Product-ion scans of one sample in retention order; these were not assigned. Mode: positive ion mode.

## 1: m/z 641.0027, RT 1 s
#m/z	I
602.022	100
603.023	16
582.019	13
540.009	9
604.030	8
637.969	8
393.976	5

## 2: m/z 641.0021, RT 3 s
#m/z	I
602.022	100
603.024	23
582.017	13
637.973	8
517.998	5
640.999	5
561.995	5
538.012	5

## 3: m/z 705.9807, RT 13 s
#m/z	I
226.952	100
158.965	23
362.928	18
430.914	8
294.936	7
644.012	7
322.889	6
227.958	4
90.977	4
458.865	4

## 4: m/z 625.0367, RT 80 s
#m/z	I
622.029	100
623.032	17
540.006	10
477.990	3
558.016	3

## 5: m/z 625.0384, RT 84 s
#m/z	I
622.029	100
623.032	17
540.005	10
477.989	4
558.017	3

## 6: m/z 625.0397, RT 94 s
#m/z	I
622.029	100
623.032	18
540.006	10
477.989	4
558.016	4

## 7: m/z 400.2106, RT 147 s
#m/z	I
110.072	100
133.968	83
84.082	46
115.957	36
155.070	35
223.156	32

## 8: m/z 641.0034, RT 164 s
#m/z	I
602.022	100
603.015	15
640.998	12
582.021	8
562.013	7
540.006	6
637.973	5

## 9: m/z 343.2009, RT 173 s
#m/z	I
202.108	100
145.050	56
123.117	23
203.108	15
243.150	7
162.075	6
102.091	6
143.093	5
84.079	5
331.221	4

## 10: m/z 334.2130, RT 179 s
#m/z	I
164.107	100
124.075	60
98.059	13
249.163	12
209.127	8
96.083	7
331.216	7
165.110	6
145.050	5
86.058	5

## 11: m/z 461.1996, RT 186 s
#m/z	I
461.199	100
459.184	21
285.129	4
133.086	3
246.132	1

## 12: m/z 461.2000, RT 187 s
#m/z	I
461.199	100
459.184	34
216.120	3
89.061	2
129.101	2

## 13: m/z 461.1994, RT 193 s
#m/z	I
461.198	100
246.135	15
136.073	7
129.099	5

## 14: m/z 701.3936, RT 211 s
#m/z	I
701.393	100
644.009	16

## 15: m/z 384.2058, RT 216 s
#m/z	I
205.133	100
183.149	28
178.122	18
331.219	10
156.137	6
223.142	4

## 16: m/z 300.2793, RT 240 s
#m/z	I
140.144	100
235.167	82
209.151	78
275.199	33
261.183	25
263.733	18
171.127	17
123.115	16
141.147	11
236.171	10

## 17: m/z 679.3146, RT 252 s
#m/z	I
679.315	100
677.287	3

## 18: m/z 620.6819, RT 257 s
#m/z	I
540.006	100
477.989	38
558.017	32
475.993	19
393.971	17
455.987	15
415.973	13
413.977	12
541.008	10
331.955	8

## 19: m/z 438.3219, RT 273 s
#m/z	I
338.233	100
298.201	62
438.321	56
339.237	35
195.139	15
299.206	13
340.244	6
281.173	6
109.100	5
196.142	4

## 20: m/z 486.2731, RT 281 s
#m/z	I
486.273	100
484.260	14
446.868	7
428.845	6
368.891	5

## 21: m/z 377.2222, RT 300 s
#m/z	I
377.221	100
375.206	14
331.216	4
303.152	3

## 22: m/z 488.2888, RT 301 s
#m/z	I
488.287	100
486.279	12
403.235	6
485.245	4
486.217	4

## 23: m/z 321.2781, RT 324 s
#m/z	I
209.151	100
210.156	14
321.275	12
139.073	4
127.073	3

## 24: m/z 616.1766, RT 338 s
#m/z	I
616.177	100
557.164	25
540.010	21
558.164	11
558.014	11
477.990	11
393.976	9
475.995	9
614.177	9
455.989	6

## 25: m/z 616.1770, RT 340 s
#m/z	I
616.178	100
557.164	30
558.167	12
614.182	7
555.168	2
559.169	2
540.004	1
498.151	1
558.016	1

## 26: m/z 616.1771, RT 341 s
#m/z	I
616.177	100
557.164	33
558.167	12
614.182	7
559.169	2
555.168	2
498.149	1

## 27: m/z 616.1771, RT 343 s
#m/z	I
616.177	100
557.164	29
558.167	11
614.182	8
559.169	2
555.168	2
498.152	1

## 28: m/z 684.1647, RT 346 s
#m/z	I
656.169	100
594.170	56
657.172	47
521.141	41
522.143	24
437.196	18
595.175	14
612.174	10
498.150	9
658.181	9

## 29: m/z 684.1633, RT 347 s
#m/z	I
656.170	100
521.142	46
657.170	42
594.170	40
437.195	25
595.173	21
522.145	19
612.180	9
539.158	8
579.140	8

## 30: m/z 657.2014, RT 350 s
#m/z	I
616.177	100
617.180	43
557.165	10
618.183	8
614.181	7
558.168	4

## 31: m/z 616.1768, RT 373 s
#m/z	I
616.178	100
557.164	31
558.165	12
614.180	8
540.006	4
559.174	3
555.172	3
558.019	2
477.988	2
475.992	2

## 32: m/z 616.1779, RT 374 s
#m/z	I
616.178	100
557.164	28
558.166	10
614.178	7
540.010	5
559.169	3
555.170	2
572.150	2
558.017	2
476.003	2

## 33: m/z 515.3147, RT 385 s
#m/z	I
459.249	100
104.107	44
313.276	25
146.982	17
460.253	13
86.097	5
478.332	3

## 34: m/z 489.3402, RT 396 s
#m/z	I
489.342	100
419.178	12
437.190	8

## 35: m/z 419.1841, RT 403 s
#m/z	I
419.184	100
321.144	13
146.982	12
359.190	7
341.181	6
285.111	5
416.308	4
221.054	4
283.264	3
365.209	3

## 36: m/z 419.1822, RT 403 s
#m/z	I
419.183	100
321.145	15
285.111	9
359.188	9
146.985	8
221.054	6
377.198	5
417.312	5
360.188	5
341.179	3

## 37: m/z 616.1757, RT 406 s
#m/z	I
616.178	100
540.004	27
557.168	18
477.985	12
393.973	10
558.013	10
614.180	8
614.332	7
415.975	6
558.167	6

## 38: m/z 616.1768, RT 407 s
#m/z	I
616.176	100
540.008	32
557.164	30
477.991	16
558.019	11
475.994	9
558.166	8
455.988	7
557.297	5
413.974	5

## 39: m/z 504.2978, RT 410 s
#m/z	I
283.264	100
504.297	28
284.269	23
102.091	10
380.313	9
184.074	3

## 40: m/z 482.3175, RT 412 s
#m/z	I
283.264	100
284.268	25
341.306	14
285.274	4
482.313	3
244.086	3

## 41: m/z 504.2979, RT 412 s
#m/z	I
283.264	100
284.269	25
504.298	20
102.092	10
341.307	6
380.313	6
222.044	3

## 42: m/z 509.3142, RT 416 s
#m/z	I
509.316	100
507.297	28
339.285	5
283.263	5
506.366	4
337.207	4

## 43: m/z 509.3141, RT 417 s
#m/z	I
509.313	100
507.302	25
507.243	9
339.292	7
134.059	5
184.074	5
170.980	5

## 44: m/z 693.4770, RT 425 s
#m/z	I
693.477	100
184.073	12
549.488	2

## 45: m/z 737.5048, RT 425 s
#m/z	I
737.502	100
184.074	49
185.071	5
599.507	3
735.582	3
313.281	2
601.522	2
546.357	2
551.493	2

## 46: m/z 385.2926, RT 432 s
#m/z	I
385.293	100
184.074	5

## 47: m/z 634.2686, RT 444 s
#m/z	I
311.295	100
634.266	45
510.284	36
312.299	19
368.354	15
204.030	15
511.287	15
142.937	7
313.303	3

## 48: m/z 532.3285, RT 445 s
#m/z	I
311.297	100
532.329	33
312.300	23
102.093	13
142.084	5
313.304	5
408.343	4

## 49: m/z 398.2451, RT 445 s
#m/z	I
398.245	100
337.203	16
184.072	7
319.200	7
331.219	7
163.014	6
396.231	6

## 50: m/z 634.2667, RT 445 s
#m/z	I
311.296	100
634.268	44
510.283	41
312.298	22
368.352	19
511.283	16
204.030	16
142.938	5
184.077	5
369.354	5

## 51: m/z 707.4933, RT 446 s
#m/z	I
707.492	100
184.074	38
185.077	5
311.295	2
504.265	1
124.999	1

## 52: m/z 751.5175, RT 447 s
#m/z	I
751.521	100
184.074	72
361.273	19
385.274	17
203.181	6
362.279	5
386.277	5
693.454	4
145.102	4
330.281	4

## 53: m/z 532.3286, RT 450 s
#m/z	I
311.296	100
532.333	46
312.298	26
102.092	12
408.344	7

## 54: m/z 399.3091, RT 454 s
#m/z	I
399.309	100
337.207	3
184.076	2
175.016	1
163.017	1
339.220	1
231.081	1

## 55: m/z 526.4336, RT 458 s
#m/z	I
311.296	100
184.074	79
177.111	69
133.086	57
337.198	33
86.097	31

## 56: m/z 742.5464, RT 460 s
#m/z	I
184.074	100
601.520	52
602.519	28
603.533	14
599.508	8
185.075	6
263.235	4
703.470	4
604.537	4
97.101	4

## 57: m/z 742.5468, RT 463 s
#m/z	I
184.074	100
601.521	55
602.523	27
603.532	11
599.505	8
185.076	6
703.468	5
135.117	4
125.000	3
605.552	3

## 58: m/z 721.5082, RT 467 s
#m/z	I
184.074	100
721.508	77
361.275	49
364.261	15
279.267	11
362.278	10
542.491	9
185.077	8
266.287	7
666.486	7

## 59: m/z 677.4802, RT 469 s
#m/z	I
677.481	100
184.076	10
313.275	2
185.077	1

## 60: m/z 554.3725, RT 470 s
#m/z	I
554.375	100
184.075	13
426.322	3
104.106	2
551.366	2
373.215	2

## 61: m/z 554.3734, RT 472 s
#m/z	I
554.373	100
184.077	6
426.317	4
425.312	4

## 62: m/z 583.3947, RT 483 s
#m/z	I
583.393	100
519.258	3
447.291	3
581.306	2
117.091	2

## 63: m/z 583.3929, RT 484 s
#m/z	I
583.394	100
558.017	4
184.076	2
519.261	2

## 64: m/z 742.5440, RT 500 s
#m/z	I
184.074	100
601.521	42
602.525	20
146.982	8
681.478	8
603.530	7
740.558	7
703.469	5
185.076	4
265.254	4

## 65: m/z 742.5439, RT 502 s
#m/z	I
184.074	100
601.520	46
602.523	22
681.483	10
740.554	9
146.982	8
603.531	8
185.077	7
164.009	4
703.469	4

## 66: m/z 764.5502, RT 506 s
#m/z	I
184.074	100
146.982	16
705.482	11
764.551	10
185.076	8
625.518	7
577.520	6
706.488	6
164.009	4
626.521	4

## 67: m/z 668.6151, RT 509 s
#m/z	I
283.264	100
311.295	81
668.618	41
284.267	27
312.298	25
309.279	22
666.607	11
665.407	6
184.074	4
622.029	4

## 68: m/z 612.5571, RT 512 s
#m/z	I
283.264	100
255.234	83
612.556	36
284.265	18
256.236	17
311.300	13
227.201	5

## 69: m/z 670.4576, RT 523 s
#m/z	I
670.456	100
283.265	91
311.296	77
668.618	39
284.268	16
312.299	16
309.279	4

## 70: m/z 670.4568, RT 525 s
#m/z	I
311.296	100
283.264	95
670.456	92
668.619	45
284.268	20
312.296	18
313.301	4
309.281	4
285.267	4
310.290	3

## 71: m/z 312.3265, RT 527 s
#m/z	I
312.327	100
88.077	18

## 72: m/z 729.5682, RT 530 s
#m/z	I
184.074	100
339.290	14
337.275	12

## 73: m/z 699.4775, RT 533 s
#m/z	I
699.479	100
184.073	44
339.289	20
311.298	15
337.274	11
313.274	7
364.261	7
311.257	6
312.299	6
340.291	6

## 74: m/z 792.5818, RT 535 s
#m/z	I
184.074	100
733.514	25
651.537	25
146.982	24
792.584	24
731.500	16
790.571	13
652.535	13
605.548	12
734.516	12

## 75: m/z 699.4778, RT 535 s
#m/z	I
699.479	100
184.075	12
339.289	8
337.277	7
311.296	6
311.259	6
364.265	4
226.949	3
338.279	2
313.273	2

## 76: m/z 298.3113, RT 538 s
#m/z	I
298.310	100
184.893	13
85.102	5

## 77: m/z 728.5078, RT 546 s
#m/z	I
184.073	100
728.500	58
339.291	38
337.274	27
146.983	19
585.529	10
669.449	8
545.454	8
340.293	8
338.276	6

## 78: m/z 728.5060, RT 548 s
#m/z	I
184.074	100
728.503	74
339.290	34
337.272	24
146.983	11
338.279	10
585.527	9
669.446	8
340.294	8
545.449	6

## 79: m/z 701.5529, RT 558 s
#m/z	I
184.073	100
337.273	14
698.460	11
698.124	7
339.290	6
698.797	6
699.126	5
226.952	4
313.275	4
185.077	4

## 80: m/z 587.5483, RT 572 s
#m/z	I
587.549	100
558.018	1

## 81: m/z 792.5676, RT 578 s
#m/z	I
184.073	100
649.516	38
790.536	30
164.009	30
146.982	26
747.492	23
605.548	18
120.966	14
650.520	14
748.498	11

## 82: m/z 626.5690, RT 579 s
#m/z	I
623.033	100
283.264	42
624.032	41
626.573	21
255.233	16
269.248	14
541.009	9
297.281	9
284.265	6
370.330	5

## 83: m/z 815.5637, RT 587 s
#m/z	I
184.073	100
815.564	50
812.521	16
146.983	11
185.076	11
813.520	11
207.997	9
629.549	6
341.306	5
627.534	4

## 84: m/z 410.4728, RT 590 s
#m/z	I
410.471	100
184.075	13

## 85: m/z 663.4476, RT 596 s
#m/z	I
283.263	100
311.295	84
663.446	55
309.281	20
226.951	17
284.269	8
281.245	7
354.336	6
660.429	6
283.226	6

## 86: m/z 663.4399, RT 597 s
#m/z	I
283.264	100
311.296	86
663.444	53
309.282	25
281.247	10
661.425	9
660.414	6
284.265	6
158.965	5
310.283	5

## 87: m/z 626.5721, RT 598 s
#m/z	I
623.032	100
283.264	60
624.035	46
269.248	32
626.574	25
255.231	24
297.279	16
541.008	12
625.031	11
284.265	10

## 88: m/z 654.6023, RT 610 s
#m/z	I
283.264	100
297.279	71
654.601	58
311.297	55
269.248	44
284.267	20
312.299	15
298.282	12
226.956	10
216.924	8

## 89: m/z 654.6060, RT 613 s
#m/z	I
283.264	100
311.298	72
654.603	65
297.280	56
269.248	45
284.266	36
298.284	19
226.952	19
312.298	14
255.234	14

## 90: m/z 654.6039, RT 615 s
#m/z	I
283.263	100
297.280	78
654.605	77
311.294	63
269.250	47
284.267	21
226.952	14
312.299	13
216.923	11
298.287	9

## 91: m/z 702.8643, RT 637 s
#m/z	I
226.953	100
158.964	24
265.964	11
294.938	9
184.071	8
362.931	8
227.956	7
430.914	7
216.924	5
90.976	4

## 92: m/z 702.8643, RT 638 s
#m/z	I
226.952	100
158.963	41
362.926	23
184.073	13
294.944	13
430.917	8
129.990	7
265.961	6
227.960	5

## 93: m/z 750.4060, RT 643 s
#m/z	I
709.381	100
711.380	52
710.384	46
712.382	15
226.953	4
361.275	4
216.924	3

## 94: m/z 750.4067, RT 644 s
#m/z	I
709.380	100
711.381	56
710.385	47
712.381	18
713.380	5
226.952	4
361.273	3

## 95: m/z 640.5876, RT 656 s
#m/z	I
283.264	100
311.296	38
640.588	36
255.231	32
284.266	25
265.962	8
129.988	8
256.234	7
226.956	7
197.975	5

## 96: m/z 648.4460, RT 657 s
#m/z	I
648.444	100
226.951	20
158.964	8
243.935	6
283.262	5
265.964	5
129.987	4
645.658	4

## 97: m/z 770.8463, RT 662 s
#m/z	I
226.952	100
362.925	17
158.966	16
430.909	12
294.942	9
120.968	7
727.467	7
164.006	5
728.470	5
90.976	5

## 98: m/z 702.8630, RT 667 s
#m/z	I
226.952	100
158.965	22
362.923	20
265.963	10
294.941	7
430.912	5
90.979	5
227.955	4
363.925	3

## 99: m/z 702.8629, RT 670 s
#m/z	I
226.952	100
158.964	36
362.926	15
90.978	7
265.962	7
294.940	5
430.918	5
227.955	5
129.987	5

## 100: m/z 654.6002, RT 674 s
#m/z	I
283.264	100
654.602	51
311.296	50
297.278	44
226.951	39
269.247	27
158.965	23
284.268	22
255.232	20
243.941	17

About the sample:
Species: Mus musculus
MS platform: impact
Preparation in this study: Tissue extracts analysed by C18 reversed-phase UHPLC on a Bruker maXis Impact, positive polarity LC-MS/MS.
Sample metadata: method: C18 RP-UHPLC positive maXis Impact; material: vagina
MassIVE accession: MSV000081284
